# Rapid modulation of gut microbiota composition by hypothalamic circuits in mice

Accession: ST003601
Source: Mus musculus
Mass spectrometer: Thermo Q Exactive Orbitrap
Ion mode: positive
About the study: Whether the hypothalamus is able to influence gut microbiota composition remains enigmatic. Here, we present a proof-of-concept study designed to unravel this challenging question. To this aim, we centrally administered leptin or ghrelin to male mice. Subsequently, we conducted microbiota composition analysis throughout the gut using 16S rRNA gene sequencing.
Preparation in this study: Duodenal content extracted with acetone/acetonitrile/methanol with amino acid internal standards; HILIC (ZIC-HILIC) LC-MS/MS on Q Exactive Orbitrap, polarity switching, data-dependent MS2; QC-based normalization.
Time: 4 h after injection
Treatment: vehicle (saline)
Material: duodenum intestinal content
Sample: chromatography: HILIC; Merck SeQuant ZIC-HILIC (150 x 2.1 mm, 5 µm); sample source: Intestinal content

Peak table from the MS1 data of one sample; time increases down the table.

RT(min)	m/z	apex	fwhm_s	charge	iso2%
5.55	181.133	8.6e4	49	-	-
5.55	330.263	8.5e4	19	-	-
5.55	222.149	7.8e4	19	-	-
5.55	197.128	5.9e4	19	-	-
5.55	226.180	5.3e4	23	-	-
5.55	472.277	4.2e4	19	-	-
5.55	210.112	4.0e4	29	-	-
5.55	154.086	3.5e4	19	-	-
5.55	211.144	3.4e4	36	-	-
5.55	219.113	3.3e4	45	-	-
5.55	251.185	3.1e4	65	-	-
5.61	156.138	5.2e5	16	-	-
5.61	245.186	4.6e5	16	-	-
5.61	414.284	2.6e5	13	-	-
5.61	135.092	2.1e5	13	-	-
5.61	340.248	1.7e5	13	-	-
5.61	193.133	1.1e5	46	-	-
5.61	170.154	6.4e4	13	-	-
5.61	177.102	4.8e4	32	-	-
5.61	423.275	3.8e4	23	-	-
5.61	167.090	3.7e4	62	-	-
5.61	226.165	2.9e4	55	-	-
5.61	436.306	2.7e4	13	-	-
5.66	141.102	2.8e5	16	-	-
5.66	123.092	1.6e5	23	-	-
5.66	219.097	9.9e4	16	-	-
5.66	247.144	4.4e4	33	-	-
5.66	205.134	3.6e4	13	-	-
5.71	316.248	1.1e6	16	1	-
5.71	498.324	5.6e5	19	1	-
5.71	158.118	3.2e5	13	-	-
5.71	533.367	2.0e5	36	1	-
5.71	271.092	1.7e5	13	-	-
5.71	209.128	1.6e5	16	-	-
5.71	369.348	1.2e5	16	-	-
5.71	303.071	1.2e5	16	-	-
5.71	139.112	1.1e5	10	-	-
5.71	146.111	9.5e4	13	-	-
5.71	257.128	9.2e4	13	-	-
5.71	152.071	9.1e4	19	-	-
5.71	537.353	7.8e4	13	-	-
5.71	299.233	6.3e4	16	-	-
5.71	151.087	6.1e4	26	-	-
5.71	222.112	5.7e4	26	-	-
5.71	398.290	4.7e4	13	-	-
5.71	550.351	4.4e4	23	-	-
5.71	402.321	3.5e4	13	-	-
5.71	189.123	3.3e4	32	-	-
5.77	151.061	1.3e6	13	-	-
5.77	480.277	9.8e5	36	1	-
5.77	498.288	8.0e5	36	1	-
5.77	84.057	5.9e5	19	-	-
5.77	314.232	4.6e5	23	1	-
5.77	536.325	2.5e5	39	1	-
5.77	83.081	2.0e5	26	-	-
5.77	86.096	1.4e5	23	-	-
5.77	462.266	1.2e5	36	-	-
5.77	228.159	1.0e5	23	-	-
5.77	139.123	8.4e4	19	-	-
5.77	842.626	8.4e4	13	-	-
5.77	84.044	7.8e4	23	-	-
5.77	133.330	7.6e4	36	-	-
5.77	238.074	6.4e4	32	-	-
5.77	279.170	6.2e4	10	-	-
5.77	168.138	5.7e4	16	-	-
5.77	576.330	3.9e4	19	-	-
5.77	413.309	2.9e4	26	-	-
5.82	84.081	1.5e6	85	-	-
5.82	410.105	1.9e5	16	-	-
5.82	492.186	1.8e5	13	-	-
5.82	245.165	1.6e5	13	-	-
5.82	206.048	1.6e5	23	-	-
5.82	593.333	1.5e5	13	-	-
5.82	169.133	9.3e4	23	-	-
5.82	130.123	9.1e4	19	-	-
5.82	523.338	8.8e4	13	-	-
5.82	145.097	6.5e4	13	-	-
5.87	174.149	2.9e5	16	-	-
5.87	264.159	2.2e5	13	-	-
5.87	114.128	2.2e5	19	-	-
5.87	181.097	4.1e4	69	-	-
5.87	541.334	4.1e4	13	-	-
5.87	76.076	2.8e4	72	-	-
5.93	116.107	4.2e5	13	1	-
5.93	519.310	1.8e5	13	-	-
5.93	210.087	1.1e5	16	-	-
5.93	294.155	7.8e4	29	-	-
5.93	150.055	3.5e4	26	-	-
5.98	531.343	3.1e5	13	-	-
5.98	386.290	1.4e5	13	-	-
5.98	478.262	1.2e5	13	-	-
5.98	302.232	1.1e5	16	-	-
5.98	81.042	1.0e5	49	-	-
5.98	231.170	7.0e4	16	-	-
5.98	654.382	6.8e4	16	-	-
5.98	312.217	6.8e4	23	-	-
5.98	410.290	6.5e4	13	-	-
6.03	548.336	6.8e5	16	1	-
6.03	496.272	6.7e5	16	1	-
6.03	534.308	4.2e5	13	-	-
6.03	132.826	1.2e5	13	-	-
6.03	188.164	1.1e5	20	-	-
6.03	133.076	4.2e4	42	-	-
6.03	110.054	3.2e4	45	-	-
6.03	409.314	2.9e4	69	-	-
6.09	529.294	1.1e6	13	1	-
6.09	128.107	7.8e5	10	-	-
6.09	158.153	2.9e5	17	-	-
6.09	355.340	2.9e4	52	-	-
6.15	124.087	3.2e5	17	-	-
6.15	67.042	3.0e5	26	-	-
6.15	110.060	1.6e5	13	-	-
6.15	96.044	1.3e5	13	-	-
6.15	547.304	1.1e5	13	-	-
6.15	143.118	8.0e4	26	-	-
6.15	202.144	6.5e4	26	-	-
6.15	182.081	4.8e4	20	-	-
6.20	132.102	1.3e6	20	-	-
6.20	118.086	1.1e6	23	-	-
6.20	328.321	9.6e5	33	1	-
6.20	74.096	8.6e5	26	-	-
6.20	60.045	6.3e5	101	-	-
6.20	142.122	5.4e5	20	-	-
6.20	72.081	4.9e5	20	-	-
6.20	79.029	4.2e5	30	-	-
6.20	151.123	2.6e5	13	-	-
6.20	134.096	2.0e5	13	-	-
6.20	144.102	2.0e5	20	-	-
6.20	329.181	1.9e5	13	-	-
6.20	60.081	1.8e5	56	-	-
6.20	97.076	1.6e5	17	-	-
6.20	182.985	1.5e5	26	-	-
6.20	124.076	1.1e5	36	-	-
6.20	343.197	1.1e5	10	-	-
6.20	574.313	9.7e4	13	-	-
6.20	205.082	9.6e4	13	-	-
6.20	179.118	8.9e4	23	-	-
6.20	141.113	7.2e4	26	-	-
6.20	188.139	6.5e4	16	-	-
6.20	227.139	6.2e4	20	-	-
6.20	593.333	6.2e4	20	-	-
6.20	179.064	5.9e4	36	-	-
6.20	95.064	5.8e4	39	-	-
6.20	137.107	5.4e4	17	-	-
6.20	232.118	4.8e4	26	-	-
6.20	316.223	4.2e4	13	-	-
6.20	126.091	4.1e4	33	-	-
6.20	183.113	3.9e4	33	-	-
6.20	282.119	3.7e4	59	-	-
6.20	112.112	3.6e4	33	-	-
6.20	196.097	3.3e4	68	-	-
6.20	120.102	3.3e4	98	-	-
6.20	224.012	3.3e4	17	-	-
6.20	68.050	2.9e4	92	-	-
6.20	206.102	2.8e4	30	-	-
6.20	251.185	2.8e4	20	-	-
6.26	100.076	1.4e6	56	-	-
6.26	456.331	5.2e5	13	1	-
6.26	374.207	3.8e5	13	1	-
6.26	761.302	3.1e5	20	-	-
6.26	384.274	2.4e5	23	-	-
6.26	83.081	2.2e5	26	-	-
6.26	195.149	2.0e5	13	-	-
6.26	250.143	1.7e5	13	-	-
6.26	131.162	1.3e5	23	-	-
6.26	195.113	1.2e5	16	-	-
6.26	478.315	1.1e5	10	-	-
6.26	265.111	8.9e4	16	-	-
6.26	81.042	7.6e4	46	-	-
6.26	216.159	6.0e4	30	-	-
6.26	140.143	5.8e4	13	-	-
6.26	167.081	5.0e4	26	-	-
6.31	216.102	7.9e5	13	-	-
6.31	430.316	5.9e5	13	-	-
6.31	358.258	5.2e5	10	-	-
6.31	217.133	4.8e5	23	-	-
6.31	286.201	4.0e5	13	-	-
6.31	125.107	2.3e5	20	-	-
6.31	277.154	2.1e5	13	-	-
6.31	248.131	1.8e5	13	-	-
6.31	476.303	1.1e5	16	-	-
6.31	136.076	1.0e5	20	-	-
6.31	280.263	9.4e4	20	-	-
6.31	382.258	7.3e4	13	-	-
6.31	121.065	5.0e4	36	-	-
6.31	108.081	4.3e4	26	-	-
6.37	180.102	8.9e5	13	1	-
6.37	274.201	6.3e5	13	-	-
6.37	298.274	5.4e5	16	-	-
6.37	230.175	4.8e5	13	-	-
6.37	200.164	4.8e5	20	-	-
6.37	282.279	3.0e5	13	-	-
6.37	172.133	1.2e5	26	-	-
6.37	130.123	8.9e4	20	-	-
6.37	198.095	8.4e4	13	-	-
6.37	213.123	7.8e4	23	-	-
6.37	140.053	6.7e4	20	-	-
6.37	455.321	4.3e4	13	-	-
6.42	118.086	8.8e5	30	-	-
6.42	166.072	7.1e5	13	-	-
